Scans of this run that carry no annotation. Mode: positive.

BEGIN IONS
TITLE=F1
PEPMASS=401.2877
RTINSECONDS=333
123.038 6
153.146 9
194.048 8
200.027 6
220.024 7
239.911 7
239.946 6
298.965 7
332.800 6
333.957 6
336.906 6
363.027 8
363.222 6
373.964 9
378.026 11
391.080 6
399.310 12
401.289 100
END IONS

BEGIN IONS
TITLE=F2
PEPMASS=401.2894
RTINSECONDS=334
133.094 8
147.081 9
149.984 7
172.116 8
194.932 8
256.001 8
272.924 7
324.903 7
333.953 10
345.254 7
355.855 7
358.917 7
379.079 7
382.026 8
398.023 7
399.142 8
399.305 12
401.284 100
END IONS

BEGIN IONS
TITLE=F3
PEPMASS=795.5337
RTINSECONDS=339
133.977 9
181.025 8
221.131 7
234.162 6
242.248 10
253.097 8
262.051 6
280.031 6
302.153 8
372.657 6
460.217 7
464.867 6
469.206 7
497.163 7
673.582 7
785.019 9
793.525 12
795.545 100
END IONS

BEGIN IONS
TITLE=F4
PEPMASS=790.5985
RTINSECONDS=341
117.092 42
184.072 83
186.977 29
201.017 37
204.997 31
303.086 36
349.274 31
351.079 54
382.073 42
485.584 35
527.018 38
566.728 38
579.066 31
625.554 33
671.281 37
710.970 41
771.259 38
790.608 100
END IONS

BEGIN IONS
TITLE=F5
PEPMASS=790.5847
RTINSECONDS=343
179.998 66
192.871 56
300.027 61
308.910 73
310.038 78
392.955 61
518.964 68
520.306 90
595.339 59
610.986 59
612.213 66
681.017 68
698.713 59
704.020 56
727.142 66
748.250 73
752.038 100
752.495 61
END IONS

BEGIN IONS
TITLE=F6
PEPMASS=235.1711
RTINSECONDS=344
86.095 6
99.114 6
107.043 12
115.967 7
117.991 5
144.099 6
168.943 5
173.961 7
175.111 6
176.083 6
179.103 10
194.946 6
198.998 5
202.187 4
206.975 6
216.749 9
226.943 9
235.170 100
END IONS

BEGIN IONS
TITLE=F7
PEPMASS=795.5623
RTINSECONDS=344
132.030 45
178.878 45
284.198 50
364.028 45
399.048 43
520.450 41
530.519 54
538.522 100
556.846 39
635.252 39
683.080 39
697.224 43
697.262 59
708.791 39
737.374 54
737.505 52
763.975 41
768.395 55
END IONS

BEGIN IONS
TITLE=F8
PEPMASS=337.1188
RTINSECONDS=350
121.060 70
133.101 73
161.134 100
167.067 54
177.088 59
193.099 89
203.051 68
213.111 59
217.007 57
229.081 81
256.020 97
260.140 59
265.109 81
272.084 73
278.015 62
307.177 59
331.860 84
332.871 68
END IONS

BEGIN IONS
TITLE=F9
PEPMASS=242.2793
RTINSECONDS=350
85.100 60
99.119 100
144.099 82
153.020 53
158.986 47
159.114 50
161.133 45
169.076 58
176.973 55
177.982 50
193.038 58
215.022 68
218.121 84
221.011 76
227.177 53
233.102 58
END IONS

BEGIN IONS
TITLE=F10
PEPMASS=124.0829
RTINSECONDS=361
82.031 7
84.960 14
120.956 6
124.086 100
END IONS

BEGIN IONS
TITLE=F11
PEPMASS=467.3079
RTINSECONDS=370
81.032 13
99.046 8
109.032 12
155.011 12
167.111 10
175.137 9
212.943 9
240.051 8
265.031 7
279.123 8
296.293 8
331.685 9
363.861 8
393.304 8
448.316 14
464.285 12
465.242 10
467.312 100
END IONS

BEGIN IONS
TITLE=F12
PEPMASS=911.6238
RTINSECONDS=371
120.082 4
317.082 4
320.046 4
363.874 4
384.254 3
397.784 4
599.196 4
644.058 4
645.934 3
652.944 5
697.065 3
711.025 4
740.915 3
829.926 3
833.712 5
870.994 3
907.690 5
911.627 100
END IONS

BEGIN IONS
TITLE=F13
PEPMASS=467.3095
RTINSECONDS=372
81.030 8
95.089 8
128.067 8
208.065 9
224.893 9
229.051 9
294.313 9
310.302 8
327.286 9
344.200 7
359.952 9
381.270 8
399.938 12
436.068 9
449.351 9
465.238 9
465.297 19
467.307 100
END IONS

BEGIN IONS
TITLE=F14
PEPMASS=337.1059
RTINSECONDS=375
80.945 4
81.034 3
122.072 3
158.019 5
158.964 3
161.961 4
168.030 3
197.032 2
198.082 3
236.012 3
239.006 3
296.979 4
297.071 3
319.128 4
329.688 4
335.120 3
335.320 3
337.109 100
END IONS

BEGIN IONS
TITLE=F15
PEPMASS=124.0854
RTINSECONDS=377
84.962 3
90.947 5
98.857 5
124.087 100
END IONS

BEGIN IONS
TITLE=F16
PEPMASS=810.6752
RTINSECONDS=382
115.077 10
140.001 10
184.072 46
184.096 10
191.006 9
264.269 100
265.262 9
282.276 10
299.258 8
412.265 8
552.540 21
571.766 8
597.630 8
613.630 9
630.624 37
631.625 12
792.673 23
793.693 12
END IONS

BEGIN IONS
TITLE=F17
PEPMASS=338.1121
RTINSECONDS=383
89.062 51
123.038 59
126.024 49
151.113 76
177.139 66
205.039 66
218.877 54
254.935 56
284.933 66
321.275 100
END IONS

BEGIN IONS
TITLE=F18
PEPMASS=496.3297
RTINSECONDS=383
88.037 6
104.105 7
106.051 11
107.967 6
119.026 8
203.052 6
211.028 8
303.284 8
313.271 13
317.166 7
357.026 6
359.322 6
368.809 6
407.250 7
431.123 9
442.234 7
494.235 7
496.332 100
END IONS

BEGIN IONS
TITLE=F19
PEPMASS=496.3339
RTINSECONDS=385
117.089 7
156.011 7
173.001 7
205.105 7
210.038 8
257.102 11
260.046 8
310.187 7
313.273 9
314.268 7
326.270 7
353.307 7
427.862 7
434.925 7
480.272 8
493.329 13
493.571 7
496.332 100
END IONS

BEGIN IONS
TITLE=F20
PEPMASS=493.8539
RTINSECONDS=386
97.066 77
116.018 59
124.076 77
149.076 79
196.102 62
205.074 67
266.137 62
281.039 69
313.275 100
322.278 64
331.224 100
333.669 67
366.826 59
377.818 67
411.125 72
450.828 69
475.267 64
485.060 77
END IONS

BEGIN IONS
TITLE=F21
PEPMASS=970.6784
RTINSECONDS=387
76.982 11
234.899 10
271.009 15
368.364 12
370.227 29
383.342 11
440.825 14
496.164 10
620.922 12
646.620 14
695.273 11
725.511 12
757.798 12
759.066 14
905.214 10
911.158 11
966.705 25
970.680 100
END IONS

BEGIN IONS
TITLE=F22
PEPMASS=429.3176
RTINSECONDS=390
80.946 6
155.080 3
156.010 3
175.152 4
259.901 3
352.173 4
357.222 4
404.963 4
412.309 5
426.378 6
426.671 4
427.051 5
427.304 4
427.773 6
429.315 100
END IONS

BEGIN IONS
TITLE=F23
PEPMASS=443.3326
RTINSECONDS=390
86.067 7
207.107 7
237.038 11
246.922 8
256.994 11
273.879 7
281.241 7
296.997 8
300.852 8
307.186 9
312.027 10
337.196 7
360.043 9
360.778 11
404.193 8
420.808 7
424.760 8
443.332 100
END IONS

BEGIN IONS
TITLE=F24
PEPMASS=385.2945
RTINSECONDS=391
84.081 5
111.045 6
128.954 6
256.961 6
267.155 4
278.907 10
379.318 6
383.217 6
383.268 6
385.294 100
END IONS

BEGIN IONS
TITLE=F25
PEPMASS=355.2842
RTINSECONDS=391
93.037 6
103.061 8
107.090 8
155.141 6
176.072 7
187.027 8
200.040 6
220.931 6
250.934 6
276.976 7
278.300 7
283.057 7
288.915 7
331.061 8
332.786 6
339.348 6
353.187 6
355.281 100
END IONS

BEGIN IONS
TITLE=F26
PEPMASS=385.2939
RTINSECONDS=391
84.081 8
135.084 9
146.970 9
232.932 9
264.088 9
302.963 8
304.004 7
307.954 7
328.031 7
344.176 8
346.161 8
351.022 7
358.949 8
360.987 8
368.205 9
369.291 7
383.348 8
385.295 100
END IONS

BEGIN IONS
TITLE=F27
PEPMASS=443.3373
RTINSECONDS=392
80.946 7
90.977 8
118.082 8
168.038 8
333.085 15
341.242 8
342.318 8
345.181 8
351.818 9
400.172 6
408.034 8
435.221 7
437.098 8
438.918 8
441.043 6
441.124 12
441.709 9
443.334 100
END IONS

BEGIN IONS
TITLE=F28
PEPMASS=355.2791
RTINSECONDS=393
117.073 6
123.112 5
158.926 5
172.957 5
197.124 4
205.009 7
216.911 4
234.023 5
239.129 7
242.058 6
272.240 4
313.292 11
328.239 5
331.217 6
331.298 6
353.103 5
353.278 7
355.282 100
END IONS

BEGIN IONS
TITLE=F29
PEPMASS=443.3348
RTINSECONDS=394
101.057 9
110.064 8
115.088 8
124.050 6
125.136 7
137.131 7
170.901 7
197.969 9
219.104 7
229.112 7
290.883 7
290.989 9
315.111 6
335.875 8
410.070 8
424.820 7
430.999 7
443.333 100
END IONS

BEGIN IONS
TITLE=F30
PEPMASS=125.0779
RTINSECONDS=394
81.033 7
84.960 32
102.969 7
113.997 12
116.972 8
120.980 18
125.075 100
END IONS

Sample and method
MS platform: impact
Study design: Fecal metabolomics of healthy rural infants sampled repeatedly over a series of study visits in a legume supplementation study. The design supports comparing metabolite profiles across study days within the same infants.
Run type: blank
Method: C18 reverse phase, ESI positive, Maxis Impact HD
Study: Malawi Legume Study
